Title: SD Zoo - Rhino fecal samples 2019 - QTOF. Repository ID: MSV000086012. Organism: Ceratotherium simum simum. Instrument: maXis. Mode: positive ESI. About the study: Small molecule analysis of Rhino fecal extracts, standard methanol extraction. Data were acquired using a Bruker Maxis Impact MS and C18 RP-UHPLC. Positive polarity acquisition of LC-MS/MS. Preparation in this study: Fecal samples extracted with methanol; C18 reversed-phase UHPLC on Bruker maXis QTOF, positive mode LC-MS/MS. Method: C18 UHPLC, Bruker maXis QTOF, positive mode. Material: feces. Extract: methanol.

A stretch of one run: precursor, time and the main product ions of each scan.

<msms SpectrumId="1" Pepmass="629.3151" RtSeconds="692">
<mass_to_charge>123.0420 137.0585 179.0665 181.0843 193.0847 195.0978 197.0779 209.0785 235.1295 237.1103 253.1039 255.1199 295.1501 311.1452 323.1476 325.1624 329.1585 627.3327</mass_to_charge>
<int>100.0 30.0 28.7 70.1 26.7 38.8 48.5 41.4 23.8 51.3 31.6 54.5 51.4 38.6 30.4 29.3 58.2 24.4</int>
</msms>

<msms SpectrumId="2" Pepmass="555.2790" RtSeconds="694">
<mass_to_charge>123.0425 137.0568 179.0669 181.0852 193.0846 195.0997 197.0773 209.0790 223.0927 237.1109 251.1259 253.1402 255.1229 293.1374 295.1523 311.1450 553.2722 555.2766</mass_to_charge>
<int>100.0 81.8 40.6 81.5 36.8 72.4 56.7 52.8 42.5 92.7 36.9 47.1 40.6 42.4 47.0 42.2 42.6 32.9</int>
</msms>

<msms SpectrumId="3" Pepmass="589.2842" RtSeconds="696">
<mass_to_charge>123.0415 137.0576 179.0681 181.0833 193.0846 195.0998 197.0792 209.0793 211.0932 237.1093 255.1209 267.1196 269.1374 311.1463 313.1646 325.1644 329.1573 587.2973</mass_to_charge>
<int>100.0 54.9 35.6 74.5 26.1 30.2 75.9 35.2 38.0 47.6 66.9 25.7 22.1 22.0 32.3 25.0 66.6 23.2</int>
</msms>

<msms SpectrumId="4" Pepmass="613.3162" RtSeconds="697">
<mass_to_charge>123.0414 137.0575 179.0676 181.0839 195.0993 197.0780 209.0791 223.0944 235.1314 237.1100 251.1250 253.1041 255.1208 295.1529 311.1484 329.1570 611.2993 613.3171</mass_to_charge>
<int>100.0 35.4 33.9 52.9 33.1 40.0 41.1 27.5 24.2 50.4 29.4 35.6 26.4 55.6 33.9 46.4 24.4 29.2</int>
</msms>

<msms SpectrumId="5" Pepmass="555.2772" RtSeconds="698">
<mass_to_charge>123.0425 137.0574 177.0884 179.0689 181.0841 193.0825 195.1003 197.0813 209.0787 223.0952 237.1099 251.1258 255.1209 293.1363 295.1523 311.1503 553.2938 555.2828</mass_to_charge>
<int>100.0 50.3 40.0 44.8 64.0 33.7 49.0 37.5 34.1 42.2 64.3 33.8 43.9 29.2 44.8 32.9 31.2 31.3</int>
</msms>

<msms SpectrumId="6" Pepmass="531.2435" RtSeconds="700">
<mass_to_charge>123.0426 137.0565 177.0879 179.1047 181.0842 193.0838 195.0973 197.0791 209.0795 211.0947 223.0925 237.1107 239.1254 251.1246 255.1196 267.1197 529.4126 529.4579</mass_to_charge>
<int>100.0 48.0 15.3 17.3 55.2 32.6 19.5 63.8 40.0 20.8 16.9 31.5 16.8 16.8 33.4 22.4 22.0 20.7</int>
</msms>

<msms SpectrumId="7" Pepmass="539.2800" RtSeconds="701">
<mass_to_charge>123.0419 137.0571 181.0846 193.0828 195.0996 197.0793 209.0807 221.1154 223.0930 235.1315 237.1108 251.1235 255.1205 293.1324 295.1518 537.2645 537.2987 539.2879</mass_to_charge>
<int>100.0 43.7 56.9 37.3 62.3 40.6 34.4 31.3 38.3 32.4 66.1 32.0 30.7 42.7 41.9 43.4 35.3 36.3</int>
</msms>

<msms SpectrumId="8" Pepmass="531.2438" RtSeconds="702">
<mass_to_charge>123.0417 137.0582 179.0673 181.0825 193.0839 195.0988 197.0781 207.1007 209.0781 211.0942 237.1092 239.0925 251.1282 255.1215 271.1149 529.2755 529.3559 529.4141</mass_to_charge>
<int>100.0 51.4 23.8 53.1 27.2 29.0 58.5 22.6 39.9 24.0 30.6 20.7 26.7 55.6 24.4 19.6 20.6 22.8</int>
</msms>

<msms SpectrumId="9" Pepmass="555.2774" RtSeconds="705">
<mass_to_charge>123.0425 137.0569 179.0669 179.1049 181.0846 193.0831 195.0996 197.0786 209.0788 223.0938 235.1305 237.1101 251.1253 253.1059 267.1221 295.1515 351.1749 553.2991</mass_to_charge>
<int>99.9 53.9 32.9 38.1 98.7 54.2 57.2 48.1 42.6 47.9 33.7 100.0 39.4 34.4 35.2 53.2 36.3 39.2</int>
</msms>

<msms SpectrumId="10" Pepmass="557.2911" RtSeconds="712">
<mass_to_charge>123.0416 137.0571 177.0880 181.0835 193.0851 195.1002 197.0804 209.0798 223.0947 235.1300 237.1107 239.1248 251.1274 255.1210 295.1505 311.1490 555.2777 557.2903</mass_to_charge>
<int>100.0 54.4 27.5 79.6 32.3 46.2 52.7 33.8 42.7 36.5 51.5 25.9 27.3 40.0 47.7 30.5 27.2 34.3</int>
</msms>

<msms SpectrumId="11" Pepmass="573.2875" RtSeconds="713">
<mass_to_charge>123.0423 137.0573 181.0840 183.0632 193.0816 195.0998 197.0789 209.0797 211.0958 237.1095 251.1264 253.1038 253.1404 255.1218 267.1188 295.1532 311.1471 329.1547</mass_to_charge>
<int>100.0 56.3 74.9 26.9 22.8 38.5 41.4 24.6 20.5 53.7 24.3 26.6 33.8 41.9 19.8 26.4 34.1 19.3</int>
</msms>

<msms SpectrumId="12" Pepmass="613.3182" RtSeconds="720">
<mass_to_charge>123.0425 137.0575 179.0681 181.0837 183.0641 195.0990 197.0789 209.0790 221.1172 223.0962 237.1102 251.1254 255.1203 295.1523 311.1469 313.1632 323.1452 329.1559</mass_to_charge>
<int>97.8 49.7 39.5 100.0 32.4 67.3 51.8 36.2 33.3 56.9 51.5 33.8 33.7 55.4 45.1 37.3 32.2 41.2</int>
</msms>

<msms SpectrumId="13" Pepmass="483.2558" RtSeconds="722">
<mass_to_charge>123.0421 137.0572 179.0676 179.1047 181.0837 193.0846 195.0997 209.0800 221.1152 223.0952 235.1298 237.1100 251.1233 255.1194 295.1522 353.1963 481.2722 483.2574</mass_to_charge>
<int>100.0 36.5 42.9 29.3 88.8 45.8 44.8 51.3 35.9 34.7 38.4 87.3 31.1 36.8 43.9 38.2 50.8 56.0</int>
</msms>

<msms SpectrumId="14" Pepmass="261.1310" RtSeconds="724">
<mass_to_charge>91.0571 138.1033 259.1294 261.1304</mass_to_charge>
<int>6.2 5.4 5.7 100.0</int>
</msms>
